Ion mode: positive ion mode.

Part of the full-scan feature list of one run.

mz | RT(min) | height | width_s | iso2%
668.109 | 3.82 | 3.5e1 | 3 | -
606.627 | 3.82 | 3.4e1 | 2 | -
174.970 | 3.83 | 5.7e1 | 4 | -
233.084 | 3.83 | 5.6e1 | 4 | -
923.094 | 3.85 | 5.2e1 | 2 | -
381.102 | 3.85 | 4.6e1 | 3 | -
595.151 | 3.86 | 1.2e2 | 3 | -
382.093 | 3.86 | 8.1e1 | 3 | -
415.105 | 3.86 | 6.9e1 | 3 | -
308.104 | 3.86 | 5.2e1 | 3 | -
531.981 | 3.86 | 3.8e1 | 3 | -
331.116 | 3.86 | 3.3e1 | 4 | -
397.100 | 3.86 | 3.2e1 | 5 | -
423.073 | 3.86 | 1.0e2 | 2 | -
319.141 | 3.86 | 8.3e1 | 3 | -
534.989 | 3.86 | 6.8e1 | 3 | -
533.985 | 3.86 | 6.6e1 | 3 | -
783.208 | 3.86 | 6.5e1 | 3 | -
431.105 | 3.86 | 5.0e1 | 5 | -
385.111 | 3.86 | 4.9e1 | 5 | -
403.113 | 3.87 | 5.8e1 | 5 | -
269.056 | 3.87 | 5.7e1 | 3 | -
757.197 | 3.92 | 3.3e1 | 3 | -
524.123 | 3.93 | 5.0e1 | 3 | -
355.112 | 3.94 | 9.0e1 | 2 | -
665.097 | 3.96 | 1.2e2 | 4 | -
174.972 | 3.96 | 3.5e1 | 2 | -
791.256 | 3.96 | 3.2e1 | 2 | -
386.116 | 3.97 | 1.3e2 | 3 | -
613.156 | 3.97 | 5.3e1 | 5 | -
369.107 | 3.97 | 4.8e1 | 5 | -
338.010 | 3.97 | 4.6e1 | 4 | -
223.065 | 3.97 | 4.2e1 | 5 | -
338.005 | 3.97 | 4.2e1 | 4 | -
209.065 | 3.97 | 4.1e1 | 2 | -
369.117 | 3.97 | 3.4e1 | 3 | -
341.134 | 3.98 | 3.6e1 | 3 | -
538.178 | 3.99 | 1.1e2 | 3 | -
424.005 | 4.00 | 3.6e1 | 4 | -
387.195 | 4.01 | 9.2e1 | 3 | -
418.239 | 4.01 | 5.6e1 | 4 | -
189.127 | 4.01 | 4.6e1 | 3 | -
149.097 | 4.01 | 4.2e1 | 3 | -
161.132 | 4.01 | 3.4e1 | 3 | -
343.112 | 4.02 | 4.8e1 | 4 | -
291.170 | 4.04 | 3.5e1 | 4 | -
379.092 | 4.05 | 1.2e2 | 3 | -
110.019 | 4.06 | 3.6e1 | 17 | -
493.148 | 4.08 | 4.7e1 | 4 | -
757.199 | 4.08 | 6.9e1 | 4 | -
186.956 | 4.10 | 6.3e1 | 5 | -
354.112 | 4.15 | 9.2e1 | 4 | -
353.169 | 4.17 | 3.9e1 | 6 | -
325.055 | 4.19 | 1.1e2 | 3 | -
484.171 | 4.20 | 3.9e1 | 3 | -
476.295 | 4.21 | 5.8e1 | 4 | -
102.015 | 4.21 | 5.7e1 | 12 | -
487.025 | 4.24 | 4.5e1 | 3 | -
617.125 | 4.25 | 4.3e1 | 3 | -
810.110 | 4.25 | 3.6e1 | 3 | -
971.160 | 4.25 | 7.4e1 | 2 | -
348.063 | 4.25 | 5.2e1 | 2 | -
362.062 | 4.25 | 5.0e1 | 4 | -
118.066 | 4.25 | 3.6e1 | 3 | -
144.046 | 4.25 | 3.3e1 | 4 | -
699.143 | 4.26 | 9.0e1 | 3 | -
538.092 | 4.26 | 4.2e1 | 4 | -
109.031 | 4.26 | 3.2e1 | 3 | -
417.067 | 4.27 | 7.8e1 | 4 | -
345.113 | 4.27 | 6.1e1 | 3 | -
186.959 | 4.30 | 7.2e1 | 16 | -
235.622 | 4.33 | 1.2e2 | 2 | -
237.191 | 4.34 | 7.5e1 | 4 | -
741.206 | 4.34 | 6.2e1 | 2 | -
154.991 | 4.35 | 3.6e1 | 13 | -
575.166 | 4.36 | 5.0e1 | 4 | -
154.993 | 4.36 | 3.2e1 | 7 | -
369.185 | 4.37 | 3.2e1 | 4 | -
510.154 | 4.38 | 1.1e2 | 3 | -
102.015 | 4.38 | 4.6e1 | 23 | -
207.138 | 4.38 | 4.1e1 | 6 | -
443.289 | 4.40 | 1.1e2 | 3 | -
130.009 | 4.41 | 6.4e1 | 44 | -
741.205 | 4.41 | 3.7e1 | 4 | -
535.988 | 4.43 | 7.5e1 | 4 | -
426.069 | 4.43 | 3.2e1 | 4 | -
240.070 | 4.44 | 1.0e2 | 3 | -
118.034 | 4.44 | 8.2e1 | 3 | -
402.116 | 4.44 | 8.1e1 | 4 | -
452.028 | 4.44 | 7.7e1 | 4 | -
206.049 | 4.44 | 6.6e1 | 4 | -
422.010 | 4.44 | 6.4e1 | 3 | -
205.044 | 4.45 | 9.9e1 | 4 | -
455.024 | 4.45 | 6.8e1 | 4 | -
558.173 | 4.45 | 6.7e1 | 3 | -
207.062 | 4.45 | 4.0e1 | 3 | -
532.990 | 4.45 | 3.3e1 | 3 | -
177.049 | 4.46 | 4.9e1 | 4 | -
479.073 | 4.46 | 4.8e1 | 4 | -
431.107 | 4.46 | 3.7e1 | 5 | -
815.311 | 4.46 | 3.5e1 | 3 | -
412.212 | 4.47 | 6.4e1 | 3 | -
512.204 | 4.47 | 3.9e1 | 4 | -
130.968 | 4.52 | 1.0e2 | 60 | -
441.114 | 4.54 | 7.4e1 | 3 | -
189.127 | 4.54 | 4.6e1 | 3 | -
165.129 | 4.55 | 6.8e1 | 2 | -
826.289 | 4.55 | 5.7e1 | 3 | -
154.988 | 4.57 | 4.1e1 | 15 | -
1210.207 | 4.59 | 5.6e1 | 4 | -
1212.229 | 4.59 | 4.3e1 | 3 | -
674.100 | 4.60 | 1.0e2 | 4 | -
569.073 | 4.60 | 5.0e1 | 4 | -
1181.247 | 4.60 | 4.1e1 | 3 | -
503.180 | 4.64 | 1.3e2 | 4 | -
538.216 | 4.64 | 3.8e1 | 4 | -
311.127 | 4.64 | 3.6e1 | 3 | -
110.019 | 4.64 | 3.4e1 | 49 | -
658.201 | 4.66 | 3.2e1 | 3 | -
102.015 | 4.67 | 4.9e1 | 15 | -
111.981 | 4.67 | 3.9e1 | 5 | -
219.101 | 4.68 | 1.2e2 | 4 | -
576.114 | 4.68 | 3.5e1 | 4 | -
540.234 | 4.68 | 6.4e1 | 5 | -
186.958 | 4.69 | 8.8e1 | 21 | -
784.288 | 4.70 | 3.9e1 | 3 | -
374.138 | 4.71 | 8.5e1 | 3 | -
512.196 | 4.71 | 4.7e1 | 4 | -
237.113 | 4.74 | 6.9e1 | 3 | -
141.961 | 4.74 | 8.2e1 | 92 | -
558.264 | 4.75 | 5.2e1 | 7 | -
343.117 | 4.76 | 4.4e1 | 4 | -
419.151 | 4.78 | 9.6e1 | 3 | -
355.116 | 4.78 | 7.9e1 | 7 | -
454.050 | 4.79 | 1.1e2 | 4 | -
147.046 | 4.79 | 8.0e1 | 3 | -
137.059 | 4.79 | 6.9e1 | 3 | -
328.022 | 4.79 | 6.3e1 | 3 | -
237.039 | 4.79 | 5.9e1 | 4 | -
325.105 | 4.79 | 5.0e1 | 4 | -
891.197 | 4.79 | 3.7e1 | 3 | -
311.019 | 4.79 | 3.4e1 | 5 | -
179.073 | 4.79 | 5.8e1 | 5 | -
105.036 | 4.79 | 4.6e1 | 3 | -
351.014 | 4.85 | 8.5e1 | 6 | -
813.129 | 4.85 | 6.5e1 | 3 | -
967.316 | 4.85 | 3.5e1 | 5 | -
366.034 | 4.85 | 3.2e1 | 6 | -
706.111 | 4.86 | 1.1e2 | 5 | -
589.103 | 4.86 | 5.3e1 | 4 | -
438.029 | 4.86 | 3.7e1 | 3 | -
513.083 | 4.87 | 1.1e2 | 4 | -
207.290 | 4.87 | 1.0e2 | 3 | -
619.058 | 4.87 | 7.5e1 | 6 | -
426.153 | 4.87 | 7.5e1 | 3 | -
733.068 | 4.87 | 7.1e1 | 4 | -
369.096 | 4.87 | 6.6e1 | 3 | -
601.053 | 4.87 | 6.2e1 | 5 | -
229.980 | 4.87 | 6.1e1 | 3 | -
1080.154 | 4.87 | 5.6e1 | 4 | -
695.131 | 4.87 | 5.3e1 | 3 | -
1048.169 | 4.87 | 5.2e1 | 3 | -
383.048 | 4.87 | 4.3e1 | 3 | -
1072.132 | 4.87 | 4.1e1 | 4 | -
1083.137 | 4.87 | 3.3e1 | 3 | -
527.092 | 4.88 | 1.2e2 | 4 | -
503.110 | 4.88 | 9.6e1 | 3 | -
1073.132 | 4.88 | 9.5e1 | 4 | -
545.112 | 4.88 | 8.9e1 | 5 | -
413.012 | 4.88 | 7.5e1 | 5 | -
1413.200 | 4.88 | 7.4e1 | 2 | -
331.114 | 4.88 | 6.6e1 | 4 | -
602.060 | 4.88 | 4.5e1 | 3 | -
1400.191 | 4.88 | 3.7e1 | 4 | -
147.046 | 4.88 | 3.7e1 | 4 | -
731.126 | 4.88 | 3.6e1 | 5 | -
559.078 | 4.88 | 3.6e1 | 4 | -
350.006 | 4.89 | 1.2e2 | 6 | -
339.067 | 4.89 | 1.2e2 | 10 | -
1059.120 | 4.89 | 9.9e1 | 5 | -
665.116 | 4.89 | 8.9e1 | 3 | -
394.008 | 4.89 | 8.7e1 | 5 | -
545.120 | 4.89 | 8.0e1 | 4 | -
327.071 | 4.89 | 7.2e1 | 6 | -
664.115 | 4.89 | 4.9e1 | 3 | -
391.054 | 4.89 | 4.6e1 | 4 | -
655.190 | 4.89 | 4.1e1 | 2 | -
356.072 | 4.89 | 4.0e1 | 6 | -
776.063 | 4.89 | 3.6e1 | 4 | -
1058.122 | 4.89 | 3.5e1 | 5 | -
383.099 | 4.90 | 1.3e2 | 4 | -
471.173 | 4.90 | 6.3e1 | 4 | -
1089.111 | 4.90 | 3.2e1 | 3 | -
412.004 | 4.90 | 6.7e1 | 6 | -
825.302 | 4.90 | 4.9e1 | 5 | -
365.166 | 4.93 | 7.4e1 | 4 | -
251.186 | 4.94 | 5.2e1 | 6 | -
719.085 | 4.96 | 1.1e2 | 4 | -
207.421 | 4.96 | 7.6e1 | 4 | -
386.138 | 4.96 | 4.7e1 | 4 | -
